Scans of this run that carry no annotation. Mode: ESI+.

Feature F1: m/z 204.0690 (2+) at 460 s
(85.0291,100);
(60.0816,21);
(145.0497,20);
(57.0343,3);
(144.1022,2)

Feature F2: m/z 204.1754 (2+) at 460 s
(85.0291,100);
(60.0816,19);
(145.0497,18);
(57.0343,3);
(144.1022,2)

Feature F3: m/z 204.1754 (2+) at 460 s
(85.0291,100);
(60.0816,19);
(145.0496,18);
(57.0343,3);
(144.1021,2)

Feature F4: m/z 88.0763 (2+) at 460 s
(88.0764,100);
(70.0659,35);
(100.5332,1);
(51.2929,1);
(102.5444,1);
(68.0501,1);
(90.4221,1);
(51.2795,1)

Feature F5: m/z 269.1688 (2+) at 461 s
(137.0459,100);
(110.0353,5);
(119.0356,4);
(94.0407,3)

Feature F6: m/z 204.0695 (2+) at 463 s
(85.0291,100);
(60.0815,19);
(145.0496,18);
(57.0343,3);
(144.1020,3)

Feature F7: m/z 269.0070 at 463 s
(137.0458,100);
(110.0353,4);
(119.0355,3);
(94.0405,2)

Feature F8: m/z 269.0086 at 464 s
(137.0459,100);
(110.0353,5);
(119.0356,4);
(94.0406,3)

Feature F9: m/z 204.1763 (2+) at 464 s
(85.0291,100);
(60.0816,20);
(145.0497,19);
(57.0343,3);
(144.1021,3);
(213.9831,2)

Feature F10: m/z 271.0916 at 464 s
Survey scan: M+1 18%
(137.0459,100);
(138.0504,29);
(211.0942,27);
(139.0512,27);
(110.0352,5);
(119.0356,4);
(94.0405,3)

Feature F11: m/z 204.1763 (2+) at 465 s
(85.0290,100);
(60.0816,19);
(145.0496,18);
(57.0343,3);
(144.1020,2)

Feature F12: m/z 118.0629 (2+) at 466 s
(58.0659,100);
(59.0737,81)

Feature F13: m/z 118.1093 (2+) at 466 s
(58.0659,100);
(59.0737,83)

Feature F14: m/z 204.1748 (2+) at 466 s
(85.0290,100);
(60.0815,20);
(145.0496,19);
(57.0343,3);
(144.1020,3);
(212.1035,3)

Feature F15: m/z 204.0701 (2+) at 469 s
(85.0291,100);
(60.0816,21);
(145.0496,19);
(57.0343,3);
(144.1020,2)

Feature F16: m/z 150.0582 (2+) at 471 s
(104.0533,100);
(56.0503,95);
(133.0319,74);
(61.0114,64);
(102.0554,23);
(150.0584,15);
(87.0269,8);
(74.0243,6);
(74.0608,5);
(84.0452,3);
(85.0291,2)

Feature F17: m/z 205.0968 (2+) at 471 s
(85.0291,100);
(86.0324,74);
(188.0707,74);
(60.0816,23);
(118.0655,18);
(146.0609,15);
(146.0522,12);
(61.0850,11);
(145.0497,10);
(144.0812,4);
(115.0546,4);
(143.0733,4);
(132.0810,4);
(159.0922,4)

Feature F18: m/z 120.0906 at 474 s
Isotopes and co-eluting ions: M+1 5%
(120.0911,100);
(58.0659,28);
(59.0737,22);
(59.0692,5);
(60.0770,4);
(60.0726,2);
(61.0805,2);
(83.0820,1)

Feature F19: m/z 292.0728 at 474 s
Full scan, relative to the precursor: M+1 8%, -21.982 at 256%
(159.0278,100);
(160.0319,87);
(292.0732,67);
(99.8944,3);
(215.8036,2);
(186.9404,2);
(226.2084,2)

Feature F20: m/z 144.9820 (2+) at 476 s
(121.9665,100);
(62.9299,54);
(144.9821,10);
(85.0291,4);
(69.6017,2);
(68.7744,2)

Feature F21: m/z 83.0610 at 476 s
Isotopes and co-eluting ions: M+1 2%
(83.0610,100);
(70.7118,27);
(60.4678,24)

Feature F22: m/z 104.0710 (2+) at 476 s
(61.0114,100);
(56.0503,41);
(86.0602,7);
(104.0709,4);
(57.0342,3);
(51.2759,3);
(65.3092,2);
(100.5335,2);
(89.4262,2);
(81.5573,2);
(54.6474,2)

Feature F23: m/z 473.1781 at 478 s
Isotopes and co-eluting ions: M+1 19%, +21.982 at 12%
(137.0459,100);
(269.0879,31);
(110.0347,3);
(119.0353,2)

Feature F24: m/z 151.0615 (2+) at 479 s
(105.0572,100);
(134.0354,92);
(57.0536,90);
(56.0503,77);
(61.0114,56);
(62.0149,34);
(104.0533,31);
(103.0588,27);
(151.0620,24);
(102.0555,12);
(62.0109,11);
(88.0304,9);
(74.0245,7);
(133.0320,5)

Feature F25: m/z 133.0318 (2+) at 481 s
(87.0269,100);
(61.0114,73);
(133.0319,52);
(85.0290,14);
(58.9958,11);
(85.0113,8);
(87.1002,8);
(53.0394,6);
(105.0008,6);
(57.0343,5);
(75.0270,5);
(105.0372,5);
(72.0035,5);
(77.0064,4)

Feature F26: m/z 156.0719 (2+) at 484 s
(60.0574,100);
(109.0638,96);
(138.0487,61);
(63.0181,56);
(107.0659,21);
(156.0722,16);
(91.0404,8);
(78.0679,5);
(77.0282,5);
(89.0554,2)

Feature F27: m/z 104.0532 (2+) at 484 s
(61.0114,100);
(56.0503,40);
(86.0607,2)

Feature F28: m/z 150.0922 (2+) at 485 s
(104.0533,100);
(56.0503,91);
(133.0319,68);
(61.0114,55);
(102.0555,25);
(87.0269,9);
(74.0608,6);
(74.0244,6);
(84.0449,3)

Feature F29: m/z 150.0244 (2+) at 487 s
(104.0533,100);
(56.0503,100);
(133.0319,70);
(61.0114,62);
(102.0555,25);
(87.0269,10);
(74.0244,7);
(74.0607,7);
(84.0451,3);
(85.0292,2)

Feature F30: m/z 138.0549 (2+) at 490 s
(138.0555,100);
(91.0404,17);
(94.0658,14);
(63.0181,11);
(110.0606,8);
(92.0502,5);
(96.0448,3);
(93.0580,3);
(65.0394,3);
(89.0427,2);
(61.0023,1);
(109.0507,1);
(67.0550,1);
(53.0394,1)

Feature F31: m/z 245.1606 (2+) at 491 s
(245.1611,100);
(70.0659,25);
(112.0509,16);
(71.0611,15);
(175.1078,13);
(158.0811,13);
(113.0547,11);
(157.0973,10);
(214.1185,9);
(115.0870,8);
(214.5663,7);
(71.0499,6);
(203.1507,4);
(72.0814,3)

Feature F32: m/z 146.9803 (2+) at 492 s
(123.9647,100);
(64.9279,61);
(146.9803,11);
(119.0685,9);
(131.5267,5);
(92.0582,5);
(100.5292,5);
(133.8450,5);
(117.2501,5);
(140.9844,4);
(118.5411,4);
(79.1027,4);
(82.1391,4)

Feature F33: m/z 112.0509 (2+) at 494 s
(112.0510,100);
(95.0246,27);
(69.0455,8);
(94.0405,4);
(67.0297,2);
(68.0138,2);
(95.0610,1);
(52.0191,1)

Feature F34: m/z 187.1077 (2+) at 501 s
(70.0659,100);
(187.1079,26);
(112.9999,4)

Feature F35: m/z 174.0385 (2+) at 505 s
(174.0387,100);
(115.0757,39);
(71.0498,6);
(115.4098,3);
(100.5350,2);
(106.8489,2);
(79.4056,2);
(89.9185,2);
(83.5942,2);
(113.3411,2)

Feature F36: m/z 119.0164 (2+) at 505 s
(73.0291,100);
(77.0063,87);
(74.9906,47);
(119.0168,36);
(55.0186,15);
(75.0268,10);
(61.0111,5)

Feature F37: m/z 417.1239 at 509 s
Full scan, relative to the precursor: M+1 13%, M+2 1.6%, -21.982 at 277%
(174.0388,100);
(266.0748,64);
(134.0326,19);
(218.2291,3);
(218.2537,3);
(417.1248,3)

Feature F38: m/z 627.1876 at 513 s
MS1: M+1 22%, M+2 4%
(174.0387,100);
(325.0884,92)

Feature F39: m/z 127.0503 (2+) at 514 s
(81.0454,100);
(127.0505,24);
(84.0811,6);
(85.0515,3);
(99.0559,2)

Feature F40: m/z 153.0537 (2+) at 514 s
(136.0347,100);
(111.0389,74);
(110.0354,39);
(129.0500,24);
(55.0298,21);
(135.0308,15);
(111.0320,13);
(110.0549,13);
(128.0458,12);
(135.0500,11);
(56.0334,9);
(108.0391,8);
(112.0508,8);
(83.0440,7)

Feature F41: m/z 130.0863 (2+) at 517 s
(84.0815,100);
(130.0865,30);
(56.0503,5);
(57.0708,4);
(74.0971,3)

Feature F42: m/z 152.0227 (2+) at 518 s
(135.0303,100);
(110.0353,73);
(128.0457,15);
(55.0299,11);
(82.0406,9);
(109.0513,8);
(107.0358,7);
(134.0462,7);
(80.0250,5);
(136.0144,3);
(93.0090,3)

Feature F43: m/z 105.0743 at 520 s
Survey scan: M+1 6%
(59.0693,100);
(58.0659,41);
(105.0746,16);
(100.5310,2)

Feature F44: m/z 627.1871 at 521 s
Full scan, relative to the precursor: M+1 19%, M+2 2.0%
(174.0387,100);
(325.0883,90)

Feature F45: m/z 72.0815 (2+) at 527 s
(55.0550,100);
(72.0815,63);
(57.0581,28);
(56.0503,5);
(53.0394,4)

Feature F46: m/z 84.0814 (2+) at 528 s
(84.0814,100);
(56.0503,22);
(67.0549,2);
(55.0551,2);
(56.7241,2);
(78.2642,1);
(54.0444,1)

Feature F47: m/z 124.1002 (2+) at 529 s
(77.0920,100);
(59.0685,23);
(83.0611,3)

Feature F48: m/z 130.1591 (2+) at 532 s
(84.0814,100);
(56.0503,5);
(130.1593,4)

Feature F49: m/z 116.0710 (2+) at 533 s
(70.0659,100);
(116.0710,16)

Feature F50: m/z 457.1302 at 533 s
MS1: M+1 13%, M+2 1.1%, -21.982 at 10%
(306.0812,100);
(174.0387,83);
(457.1307,10)

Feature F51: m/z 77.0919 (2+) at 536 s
(59.0684,100);
(77.0919,52);
(61.0652,21);
(60.0573,3);
(57.0527,3)

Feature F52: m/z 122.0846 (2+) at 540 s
(75.0763,100);
(122.0848,19)

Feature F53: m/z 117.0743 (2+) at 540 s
(71.0692,100);
(70.0659,28);
(117.0745,22)

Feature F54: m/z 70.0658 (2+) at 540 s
(70.0659,100);
(68.0503,2)

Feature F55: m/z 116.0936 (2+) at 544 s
(70.0659,100)

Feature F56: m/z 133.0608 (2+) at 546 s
(115.0504,100);
(90.0554,82);
(72.0450,36);
(73.0404,33);
(88.3585,31);
(115.4042,30);
(69.8156,29)

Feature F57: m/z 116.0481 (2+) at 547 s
(70.0658,100)

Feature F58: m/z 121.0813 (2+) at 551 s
(74.0729,100);
(74.0791,21);
(121.0808,19);
(75.0763,14)

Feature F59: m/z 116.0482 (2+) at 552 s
(70.0658,100)

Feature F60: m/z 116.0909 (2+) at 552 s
(70.0659,100)

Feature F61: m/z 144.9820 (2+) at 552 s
(121.9665,100);
(62.9298,52);
(144.9822,10);
(103.9564,4);
(133.8425,3);
(90.0127,2);
(57.9542,2)

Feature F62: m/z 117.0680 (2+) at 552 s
(71.0692,100);
(70.0659,28)

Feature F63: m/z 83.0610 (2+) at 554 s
(83.0611,100);
(62.3705,61);
(56.5281,52);
(61.7207,51);
(60.7335,51);
(59.0080,51);
(70.2545,50);
(104.8356,48)

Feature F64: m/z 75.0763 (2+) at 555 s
(75.0763,100);
(73.0608,2)

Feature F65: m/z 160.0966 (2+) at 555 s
(160.0969,100);
(100.0762,44);
(72.0816,5);
(70.0657,3);
(114.0915,3);
(101.0603,2);
(82.0659,2);
(133.8456,1);
(60.0815,1);
(144.9588,1)

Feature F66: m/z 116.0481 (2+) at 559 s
(70.0658,100)

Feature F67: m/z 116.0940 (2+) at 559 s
(70.0659,100)

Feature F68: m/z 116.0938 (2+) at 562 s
(70.0659,100)

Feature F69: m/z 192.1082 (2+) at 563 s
(145.0996,100);
(174.0849,72);
(98.0782,52);
(130.0678,28);
(127.0762,20);
(101.0698,19);
(156.0744,17);
(192.1082,11);
(114.0729,3);
(70.0560,2);
(57.0528,2)

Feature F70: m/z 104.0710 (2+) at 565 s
(58.0659,100);
(104.0711,8);
(86.0604,6);
(57.0342,3);
(51.2920,3);
(116.3527,3);
(56.5482,3);
(108.0812,3);
(69.8140,3);
(53.0924,2)

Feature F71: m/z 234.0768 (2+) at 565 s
(234.0773,100);
(144.9931,79);
(112.0737,19);
(214.8341,9);
(214.8589,6);
(100.5298,2);
(78.2661,2);
(99.2590,2);
(81.1050,2);
(181.9445,2);
(66.0897,2);
(107.7084,2);
(62.6396,2)

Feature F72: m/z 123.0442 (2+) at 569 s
(95.0497,100);
(123.0443,33);
(53.0394,11);
(105.0452,8);
(77.0393,6)

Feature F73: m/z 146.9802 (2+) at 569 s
(119.0495,100);
(123.9645,90);
(91.0549,56);
(64.9280,50);
(101.0794,28);
(65.0393,15);
(100.0760,7);
(103.0546,7);
(146.9803,6);
(100.5327,3);
(73.8746,3);
(139.7896,3);
(157.0833,3);
(101.3456,3)

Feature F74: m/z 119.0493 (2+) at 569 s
(91.0549,100);
(119.0495,40);
(65.0395,18);
(73.0850,4);
(58.8320,3);
(109.9290,3);
(60.0606,3);
(56.5257,3)

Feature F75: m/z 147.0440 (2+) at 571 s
(119.0495,100);
(91.0549,50);
(101.0796,49);
(123.9647,44);
(147.0443,40);
(64.9280,27);
(100.0759,11);
(65.0393,9);
(103.0547,7);
(133.8474,5);
(104.4334,4);
(90.8876,4);
(82.0057,4)

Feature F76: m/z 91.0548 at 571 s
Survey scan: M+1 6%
(91.0549,100);
(65.0392,17);
(86.4320,9)

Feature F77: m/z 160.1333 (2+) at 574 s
(160.1333,100);
(60.0816,28);
(101.0602,28);
(55.0550,23);
(83.0499,7);
(59.0500,5);
(58.0659,1)

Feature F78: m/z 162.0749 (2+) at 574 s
(60.0816,100);
(103.0395,90);
(85.0291,48);
(102.0919,38);
(57.0343,13);
(58.0659,8);
(59.0737,7)

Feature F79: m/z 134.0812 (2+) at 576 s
(88.0763,100);
(70.0658,38);
(134.0814,13);
(116.0709,11);
(51.2917,4);
(88.3568,3);
(94.0951,3);
(98.0599,3);
(53.3594,3);
(67.0728,3);
(78.2744,3);
(84.1433,3);
(73.1389,3)

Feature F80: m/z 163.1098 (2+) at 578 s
(60.0816,100);
(104.0429,87);
(61.0849,78);
(103.0395,70);
(86.0325,48);
(103.0952,43);
(85.0291,36);
(102.0920,19);
(57.0343,16);
(58.0377,12);
(58.0658,9);
(59.0737,6);
(59.0693,5)

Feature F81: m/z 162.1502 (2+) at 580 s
(60.0816,100);
(103.0395,97);
(85.0291,46);
(102.0919,39);
(57.0343,13);
(59.0737,7);
(58.0658,6)

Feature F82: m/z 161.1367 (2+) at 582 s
(161.1367,100);
(60.0816,18);
(102.0635,16);
(55.0550,12);
(56.0584,12);
(101.0602,11);
(61.0849,9);
(59.0499,3);
(84.0531,3);
(83.0498,3);
(60.0534,2);
(84.0450,1);
(144.0656,1);
(58.0659,1)

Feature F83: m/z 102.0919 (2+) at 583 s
(102.0919,100);
(59.0738,54);
(58.0659,52);
(74.0970,5);
(100.5298,5);
(68.3980,4);
(96.4481,4);
(52.7025,4);
(112.8643,4);
(56.1045,4);
(56.5684,4);
(92.8207,3);
(99.3877,3);
(52.4496,3)

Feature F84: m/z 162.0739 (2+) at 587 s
(60.0815,100);
(103.0394,90);
(85.0291,49);
(102.0919,36);
(57.0343,16);
(58.0659,10);
(59.0737,7)

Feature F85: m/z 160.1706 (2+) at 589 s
(60.0816,100);
(101.0603,92);
(55.0550,86);
(83.0498,24);
(59.0500,23);
(58.0659,4)

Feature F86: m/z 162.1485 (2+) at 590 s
(60.0816,100);
(103.0395,85);
(85.0291,52);
(102.0919,38);
(57.0343,17);
(58.0659,9);
(59.0737,8)

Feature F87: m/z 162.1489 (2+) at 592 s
(60.0816,100);
(103.0395,82);
(85.0291,37);
(102.0919,32);
(57.0344,12);
(58.0660,8);
(59.0737,5)

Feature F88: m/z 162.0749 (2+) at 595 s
(60.0816,100);
(103.0395,81);
(85.0291,43);
(102.0919,33);
(57.0343,13);
(58.0659,7);
(59.0738,5)

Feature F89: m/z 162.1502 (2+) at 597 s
(60.0816,100);
(103.0395,84);
(85.0291,46);
(102.0918,35);
(57.0343,16);
(58.0660,7);
(59.0737,7)

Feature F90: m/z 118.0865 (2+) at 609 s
(87.0447,100);
(100.0762,39);
(118.0866,20);
(69.0343,20);
(72.0816,7);
(82.0658,6);
(71.0501,3)

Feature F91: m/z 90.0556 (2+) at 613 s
(90.0556,100);
(72.0814,79);
(106.4743,11);
(103.3287,9);
(61.4587,9);
(85.7163,8);
(55.0167,8)

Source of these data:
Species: Mus musculus
Mass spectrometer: Thermo Q Exactive HF hybrid Orbitrap
Study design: Neonatal mice were made hyperglycemic with streptozotocin to model phase I retinopathy of prematurity, and retinas at postnatal day 10 were compared with vehicle-injected controls. The study asks how hyperglycemia changes retinal amino acid and metabolite profiles.
Method: HILIC; SeQuant ZIC-pHILIC (150 x 2.1mm, 5um)
Material: Retina
Time: postnatal day 10
Strain: C57BL/6J
Extract: 80% methanol
Treatment: vehicle (PBS)
Health: normal control
Data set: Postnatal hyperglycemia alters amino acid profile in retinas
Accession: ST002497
